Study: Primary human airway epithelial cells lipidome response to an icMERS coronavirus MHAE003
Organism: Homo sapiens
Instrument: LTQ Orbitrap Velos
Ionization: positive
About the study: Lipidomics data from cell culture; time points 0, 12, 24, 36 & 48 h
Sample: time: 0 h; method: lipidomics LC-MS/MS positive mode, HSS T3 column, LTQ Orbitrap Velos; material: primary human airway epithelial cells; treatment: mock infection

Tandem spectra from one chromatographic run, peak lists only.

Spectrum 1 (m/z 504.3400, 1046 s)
103.032 3
165.109 3
209.099 8
210.094 6
235.124 7
236.124 4
277.254 2
278.256 3
279.204 3
280.157 2
322.351 4
373.236 41
374.233 100
375.208 57
375.810 3
485.701 3
486.415 31
487.388 28

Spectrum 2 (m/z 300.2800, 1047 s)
109.117 4
123.135 6
140.063 62
140.948 6
151.170 5
191.211 6
207.194 2
229.138 2
239.294 20
243.272 5
263.895 60
265.278 9
268.258 2
269.302 6
270.329 8
282.266 100
283.288 36
291.792 18

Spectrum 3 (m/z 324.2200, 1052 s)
109.077 3
123.025 6
151.106 3
154.098 4
191.140 2
212.186 3
264.299 4
265.271 3
266.281 3
267.174 4
268.187 4
279.182 8
288.286 7
289.297 4
296.292 12
305.357 14
306.277 46
307.287 100

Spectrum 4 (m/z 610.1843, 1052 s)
149.045 15
167.055 6
184.073 7
221.084 25
225.043 3
239.095 16
281.051 12
285.009 28
299.061 23
344.976 5
355.070 100
400.984 8
415.036 10
418.995 8
489.056 2

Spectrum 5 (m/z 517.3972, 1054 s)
362.266 3
363.274 9
364.281 3
388.281 7
390.297 3
431.336 100
444.344 3
461.334 9
487.399 12
517.397 86

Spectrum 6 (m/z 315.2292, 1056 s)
149.155 17
151.130 15
165.157 9
201.179 11
203.215 11
231.215 17
233.185 41
241.234 9
245.271 14
255.240 14
257.285 18
259.263 37
273.291 13
279.056 12
286.358 20
287.257 23
297.348 100
298.346 50

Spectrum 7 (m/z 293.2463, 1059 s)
109.145 11
123.136 8
137.137 8
149.099 9
165.208 6
167.159 6
191.135 9
209.213 7
221.210 24
223.160 9
233.155 7
236.229 17
237.139 14
247.253 8
250.313 7
251.204 10
257.253 17
275.210 100

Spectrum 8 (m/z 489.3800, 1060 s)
223.102 2
233.095 3
335.298 7
362.267 3
369.251 2
377.270 100
378.165 3
383.150 3
417.291 3
433.344 2
457.238 2
471.344 11
474.416 4

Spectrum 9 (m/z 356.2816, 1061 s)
268.216 100
268.876 11
282.310 2
283.300 5
296.317 3
300.254 2
311.374 2
313.333 5
320.340 3
321.360 2
338.357 15
339.316 10
341.277 6

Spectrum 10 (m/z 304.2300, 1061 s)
191.143 2
244.169 1
246.185 1
247.206 1
286.216 38
304.227 100

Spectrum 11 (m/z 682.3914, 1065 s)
151.003 28
233.129 15
239.090 11
277.302 42
283.092 50
321.264 32
327.173 20
537.485 17
553.319 51
569.394 20
570.503 12
584.213 13
619.505 20
626.163 27
647.530 26
650.584 11
664.615 45
665.479 100

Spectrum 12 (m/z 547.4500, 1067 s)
281.196 2
349.259 45
379.256 3
393.321 10
434.373 3
435.320 21
444.381 3
461.383 97
474.391 3
547.444 100

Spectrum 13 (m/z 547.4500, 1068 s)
282.224 3
349.277 27
379.296 2
394.394 3
435.342 42
461.424 100
462.072 6
474.449 3
491.462 3
517.511 5
529.461 9
530.430 12

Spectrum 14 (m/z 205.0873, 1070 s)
107.118 2
109.064 5
121.118 22
123.113 5
135.032 100
145.154 3
147.169 4
149.118 38
159.191 4
161.190 3
163.151 27
164.037 2
177.199 13
187.095 30
188.163 5

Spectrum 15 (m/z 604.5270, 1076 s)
117.055 2
140.143 100
241.141 7
353.266 19
380.276 24
465.391 16
492.402 65
604.528 83

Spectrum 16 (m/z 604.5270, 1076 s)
140.082 3
353.315 6
380.269 14
465.437 17
491.511 4
492.438 100
493.265 3
532.780 3
586.408 3
587.436 6

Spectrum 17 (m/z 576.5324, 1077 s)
140.143 28
233.154 1
325.271 3
352.282 5
437.396 9
464.407 31
576.534 100

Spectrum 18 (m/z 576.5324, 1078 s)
140.093 3
325.297 5
352.348 10
430.388 6
437.486 23
463.526 4
464.473 100
465.414 6
558.426 5
559.508 4

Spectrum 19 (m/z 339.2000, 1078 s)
95.086 4
109.101 4
121.101 4
135.080 6
147.080 5
149.060 15
149.096 13
151.075 5
175.112 18
189.091 7
189.127 34
191.107 4
217.122 46
227.083 4
283.146 100
310.156 4
321.185 18
321.278 5

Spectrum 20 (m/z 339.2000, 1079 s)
149.117 3
189.178 6
217.143 11
247.285 2
281.279 3
283.142 100
283.804 9
321.328 22

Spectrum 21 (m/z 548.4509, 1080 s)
281.223 14
282.210 6
393.380 22
394.364 22
395.367 4
436.394 100
437.367 49
462.458 4
463.462 3
540.621 5

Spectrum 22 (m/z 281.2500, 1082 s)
109.111 4
123.117 7
137.145 5
141.088 4
151.178 4
155.121 4
165.134 4
181.145 6
205.173 4
207.118 8
223.190 9
224.205 5
225.158 4
235.252 10
239.202 7
245.239 26
263.236 100
264.237 4

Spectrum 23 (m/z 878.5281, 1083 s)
229.167 7
271.016 82
343.279 6
385.270 14
403.278 6
457.300 5
499.295 7
571.416 10
573.396 6
613.486 7
687.427 5
765.643 5
766.696 10
817.647 8
842.520 7
843.539 87
860.505 18
861.666 100

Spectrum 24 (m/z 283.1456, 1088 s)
125.163 4
137.141 6
141.172 6
151.134 8
163.146 6
165.175 8
181.116 4
191.196 9
199.209 5
223.224 5
227.146 27
239.293 5
240.251 15
247.262 46
254.281 6
264.330 4
265.266 100
266.161 5

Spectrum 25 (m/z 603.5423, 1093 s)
140.143 82
240.157 6
352.282 8
379.293 18
464.407 14
491.418 45
499.365 2
603.543 100

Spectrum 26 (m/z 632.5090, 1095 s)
365.264 5
366.324 2
433.492 3
434.410 4
460.397 3
477.385 24
478.472 30
519.470 12
520.436 100
521.296 3
545.490 4
546.503 15
547.411 2
559.476 5
560.515 4
614.493 5
617.512 3

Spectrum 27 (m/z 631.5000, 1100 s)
140.143 5
141.147 1
365.253 3
433.316 9
459.367 2
463.315 1
475.400 1
477.378 16
489.377 1
492.396 1
502.383 1
518.432 1
519.376 17
545.441 17
558.447 1
559.456 2
616.478 2
631.500 100

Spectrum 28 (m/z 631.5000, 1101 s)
433.420 27
459.460 3
463.422 5
476.520 4
477.470 24
492.502 3
493.523 4
518.683 12
519.501 100
520.412 3
545.526 89
558.552 7
559.567 5
575.539 5
601.606 3
603.696 3
613.531 4
616.618 6

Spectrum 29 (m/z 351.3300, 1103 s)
95.077 3
109.100 11
137.136 3
149.106 5
151.118 18
191.177 16
193.203 5
209.211 3
219.240 3
227.273 3
229.265 3
293.325 3
295.149 7
305.344 4
315.328 15
332.712 3
333.345 100
334.238 4

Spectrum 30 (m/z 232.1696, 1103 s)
102.033 10
111.049 9
133.038 12
135.084 19
148.103 13
149.154 21
161.165 69
162.139 23
173.070 24
175.217 30
188.042 10
189.224 34
197.194 24
198.253 10
200.070 47
205.116 10
214.236 64
215.230 100

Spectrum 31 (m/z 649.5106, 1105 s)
403.372 7
433.376 15
434.343 5
451.383 5
477.541 6
496.571 5
515.500 22
519.445 21
536.568 9
537.449 87
545.527 24
546.506 18
563.545 11
601.592 12
602.594 9
616.606 11
631.593 100
632.567 55

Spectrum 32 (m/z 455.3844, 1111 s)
249.178 9
267.206 8
323.385 15
353.323 8
381.312 23
392.167 10
395.346 27
397.276 15
398.474 8
399.341 15
409.327 22
410.367 71
411.270 8
419.389 11
420.404 8
436.421 11
437.388 100
438.426 40

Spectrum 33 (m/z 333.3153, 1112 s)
95.124 7
109.099 22
123.081 13
149.031 11
151.109 21
177.163 7
191.166 30
193.211 17
205.207 7
211.154 46
219.195 6
273.201 13
275.259 9
277.316 10
287.208 11
291.235 9
297.337 8
315.257 100

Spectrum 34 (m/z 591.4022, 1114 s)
451.430 3
478.462 18
479.483 10
531.332 3
533.356 100
573.455 7
574.448 11

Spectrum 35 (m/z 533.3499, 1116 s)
393.355 9
420.403 8
421.379 19
445.311 8
457.341 12
459.305 10
473.424 18
474.701 9
475.504 20
476.522 10
477.424 22
487.394 10
488.529 25
489.481 8
497.438 16
514.484 17
515.442 100
516.392 18

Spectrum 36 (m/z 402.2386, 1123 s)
191.216 10
281.303 6
300.277 5
301.300 6
318.192 100
319.297 5
321.359 9
339.240 26
343.291 11
344.250 6
346.424 16
347.165 11
357.262 22
366.403 13
367.350 13
383.341 27
384.277 79
385.339 30

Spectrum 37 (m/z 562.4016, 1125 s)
407.391 7
449.394 9
450.405 100
451.359 7
454.666 7
476.493 15
495.746 7
499.510 14
504.423 9
505.719 8
506.798 6
517.462 10
527.503 5
543.606 10
544.493 50
545.482 34
553.393 8
554.028 7

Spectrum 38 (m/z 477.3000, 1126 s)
364.249 8
365.249 11
419.501 6
420.364 32
421.296 100
422.000 5
459.433 9

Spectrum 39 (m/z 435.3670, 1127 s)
138.128 1
140.107 2
169.120 6
251.198 1
281.245 15
323.107 1
323.243 49
363.323 2
379.167 1
420.344 1
435.368 100

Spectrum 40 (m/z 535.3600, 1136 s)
422.303 12
423.358 12
472.459 4
473.798 4
475.336 100
476.380 11
477.415 12
479.356 7
489.386 3
490.391 5
493.382 4
499.495 4
503.452 4
516.516 4
517.447 33
518.424 8
526.533 5
535.358 29

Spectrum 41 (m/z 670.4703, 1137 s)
195.006 81
196.102 100
469.187 7
557.507 21
558.459 25
596.580 9
607.508 10
610.437 22
611.431 10
612.489 14
614.450 8
625.528 10
634.737 12
635.544 16
638.554 8
652.536 49
653.412 62
670.478 31

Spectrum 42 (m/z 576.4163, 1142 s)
390.306 9
421.398 11
436.403 13
446.471 7
462.488 21
463.430 74
464.397 100
475.442 11
476.396 8
477.386 12
489.473 7
502.486 14
513.392 9
518.446 14
531.479 9
548.569 32
558.539 48
559.480 39

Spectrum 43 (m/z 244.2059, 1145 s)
140.082 2
142.034 3
154.163 2
166.183 2
167.181 10
174.198 7
184.211 14
185.228 10
187.919 47
200.226 5
201.199 6
209.192 41
225.286 3
226.153 62
227.240 100

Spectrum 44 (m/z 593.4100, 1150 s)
100.112 53
106.917 44
108.092 40
116.072 48
116.109 42
133.085 65
136.902 44
139.130 47
140.144 63
255.231 100
256.238 44
363.156 61
395.317 88
396.319 49
434.254 43
468.106 41
481.334 95
537.177 89

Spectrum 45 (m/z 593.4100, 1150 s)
255.228 4
395.326 4
396.431 4
480.370 11
481.365 17
517.358 5
519.504 4
530.433 3
533.368 9
534.469 20
535.403 100
537.411 4
548.562 3
561.448 4
575.477 22
576.430 8
582.109 8
584.713 11

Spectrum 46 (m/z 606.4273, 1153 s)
184.063 27
409.266 17
465.452 33
467.547 17
476.544 12
478.536 11
492.503 13
493.584 55
494.514 100
543.507 10
546.482 12
548.487 17
571.554 12
574.576 13
587.598 13
588.540 73
589.531 77
597.785 13

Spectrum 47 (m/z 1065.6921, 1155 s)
281.306 48
282.332 28
307.369 9
412.288 9
413.457 13
519.517 19
520.329 10
915.728 11
954.091 12
965.741 12
966.598 11
987.717 21
1003.638 11
1005.669 30
1008.029 19
1024.391 18
1047.693 26
1048.974 100

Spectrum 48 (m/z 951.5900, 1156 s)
251.046 5
307.109 22
308.112 17
309.114 3
363.172 95
364.175 100
365.178 35
419.235 22
420.237 30
421.240 13
476.305 3

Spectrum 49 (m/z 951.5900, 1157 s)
250.994 9
252.013 5
307.074 13
308.076 11
309.077 2
363.131 53
364.165 57
365.158 22
419.249 44
420.244 57
421.246 26
474.538 2
475.356 56
476.327 100
477.314 58
895.396 3
951.579 4

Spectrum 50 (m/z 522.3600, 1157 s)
409.374 33
410.346 24
420.302 5
421.312 13
476.403 25
477.344 100
478.277 3
504.474 5
505.347 2

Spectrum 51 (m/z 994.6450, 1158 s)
271.032 5
519.321 96
520.318 100
756.685 3
843.540 2
882.229 2
882.860 3
934.529 3
938.555 2
959.628 8
976.592 5
977.563 4
994.648 37

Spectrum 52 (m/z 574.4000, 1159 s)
311.227 4
419.345 4
423.382 5
435.438 20
461.442 9
462.459 23
475.335 100
481.524 4
513.378 5
514.369 6
516.578 3
517.327 8
518.390 8
529.409 3
555.529 3
556.590 12
557.469 57
558.500 4

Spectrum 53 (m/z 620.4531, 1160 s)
106.918 6
106.957 7
116.106 6
133.086 8
162.036 6
184.073 100
288.936 6
401.939 7
410.273 11
450.298 6
460.104 6
466.348 19
508.347 46
522.399 14
535.234 35
562.430 9
598.205 7
602.475 11

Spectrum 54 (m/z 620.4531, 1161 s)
146.138 9
184.127 10
504.467 8
507.739 9
508.521 100
522.524 13
535.462 19
557.490 12
560.430 17
561.530 8
562.484 20
564.586 12
565.299 61
574.578 8
575.489 9
586.587 8
602.512 80
603.511 21

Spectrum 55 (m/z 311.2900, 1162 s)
95.100 21
109.112 49
111.110 11
123.140 30
125.091 11
127.103 14
137.107 24
149.176 10
151.134 100
165.159 44
179.173 22
191.178 28
193.216 9
205.205 16
233.238 22
249.267 11
275.305 81
293.313 50

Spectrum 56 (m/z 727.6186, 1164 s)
253.227 2
476.417 21
477.392 3
573.670 4
588.591 100
589.590 11
614.618 3
615.586 54
616.599 6
699.732 2
709.608 3
710.606 6

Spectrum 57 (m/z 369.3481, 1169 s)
197.161 10
212.227 6
213.153 6
214.232 5
229.243 8
247.153 12
281.195 6
309.221 48
311.225 6
313.221 20
323.296 12
324.377 8
327.215 24
333.372 10
341.420 8
351.281 100
352.286 32
354.353 16

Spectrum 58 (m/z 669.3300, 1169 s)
116.968 15
140.143 99
141.147 13
195.036 73
255.119 8
374.293 8
460.420 8
487.436 16
514.425 14
541.396 12
556.424 11
557.426 51
596.501 100
597.505 42
609.474 12
638.554 12
653.523 73
654.528 39

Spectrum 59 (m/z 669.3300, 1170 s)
195.028 100
514.536 10
530.615 5
556.513 16
557.457 18
595.606 5
596.679 14
597.638 8
609.632 10
611.662 7
613.500 5
621.548 7
624.414 7
637.537 4
651.407 26
652.442 8
653.659 28
654.697 13

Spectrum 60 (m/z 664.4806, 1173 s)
121.100 6
124.101 6
128.102 5
133.085 7
140.143 6
169.133 6
184.073 48
519.257 16
534.390 8
552.368 23
562.354 12
580.367 22
587.918 6
621.540 7
639.082 6
646.419 12
646.513 7
664.485 100

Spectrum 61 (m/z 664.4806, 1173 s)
479.543 8
509.450 6
519.419 6
534.505 7
550.616 6
551.544 35
552.476 44
562.463 7
580.516 6
601.410 6
604.424 8
605.265 5
606.437 100
617.650 6
645.715 7
646.611 48
647.589 21
653.352 6

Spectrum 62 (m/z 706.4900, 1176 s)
497.345 32
533.425 13
565.651 9
566.609 21
593.555 78
594.494 56
632.423 9
646.501 20
647.643 10
648.458 21
651.523 9
660.312 17
671.554 75
674.713 11
687.856 17
688.619 75
689.530 100
690.168 10

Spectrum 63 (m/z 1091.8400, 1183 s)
537.384 3
615.696 26
616.622 100
617.608 50
618.440 4
699.449 3
933.644 6
949.717 4
952.894 3
966.282 3
979.963 3
993.787 4
1006.834 3
1017.838 3
1031.673 6
1033.656 4
1047.462 3
1073.728 3

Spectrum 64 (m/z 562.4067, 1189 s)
417.273 11
418.341 13
421.440 12
449.223 24
450.475 39
474.501 18
475.492 29
499.433 16
502.359 11
504.436 16
505.786 17
506.608 12
517.431 25
527.413 12
532.593 11
543.463 29
544.478 100
545.425 50

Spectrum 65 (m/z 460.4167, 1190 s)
140.095 10
209.187 3
292.289 3
321.263 34
347.303 8
348.293 100
349.226 2
363.389 2
379.236 2
397.267 8
402.406 2
403.331 3
404.233 7
415.305 10
441.520 3
442.393 25
443.298 9

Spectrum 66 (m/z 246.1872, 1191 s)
95.087 13
109.132 21
111.859 15
135.142 31
136.038 17
147.156 20
149.172 34
150.182 16
151.193 16
163.173 27
175.184 21
176.179 66
189.166 59
190.214 53
202.212 48
203.103 16
217.235 17
228.248 100

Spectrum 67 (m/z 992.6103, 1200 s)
104.107 96
105.110 11
184.073 100
185.077 10
443.689 2
478.328 11
479.332 10
496.339 67
497.343 63
677.431 2
932.231 2

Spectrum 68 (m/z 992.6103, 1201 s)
478.469 11
479.415 18
480.084 2
496.432 100
497.432 97
498.153 3
510.483 8
511.506 8
518.459 16
519.438 3
599.590 28
600.511 31
974.702 4

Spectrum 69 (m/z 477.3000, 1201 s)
321.258 3
322.295 2
363.333 4
364.301 31
365.277 16
419.384 14
420.335 37
421.303 100
441.481 2
459.421 14
460.404 2

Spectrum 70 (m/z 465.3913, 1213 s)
241.131 15
353.287 100
353.959 6
405.390 3
409.175 2
437.507 2
447.428 14
448.382 2

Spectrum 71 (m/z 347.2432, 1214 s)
113.067 3
123.144 3
149.084 4
174.223 2
191.148 2
193.106 3
207.084 4
217.202 3
225.188 7
235.123 32
263.203 4
289.255 3
291.197 100
301.306 4
311.311 3
319.264 4
329.306 42
330.307 3

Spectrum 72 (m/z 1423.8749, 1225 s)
574.605 11
575.946 6
605.846 16
687.470 27
821.287 14
850.616 11
889.505 100
893.915 9
921.757 12
938.060 6
950.590 33
983.288 13
1071.901 6
1116.052 11
1213.591 18
1230.693 10
1250.973 10
1423.884 19

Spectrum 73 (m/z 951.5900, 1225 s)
251.046 6
252.050 3
307.109 24
308.112 19
309.115 5
363.172 98
364.175 100
365.177 34
419.233 20
420.238 28
421.240 13
476.301 3

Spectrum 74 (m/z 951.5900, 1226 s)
251.073 8
252.060 5
307.102 12
308.136 10
309.131 3
363.194 55
364.206 56
365.188 19
419.268 43
420.294 56
421.283 23
475.382 60
476.357 100
477.344 57
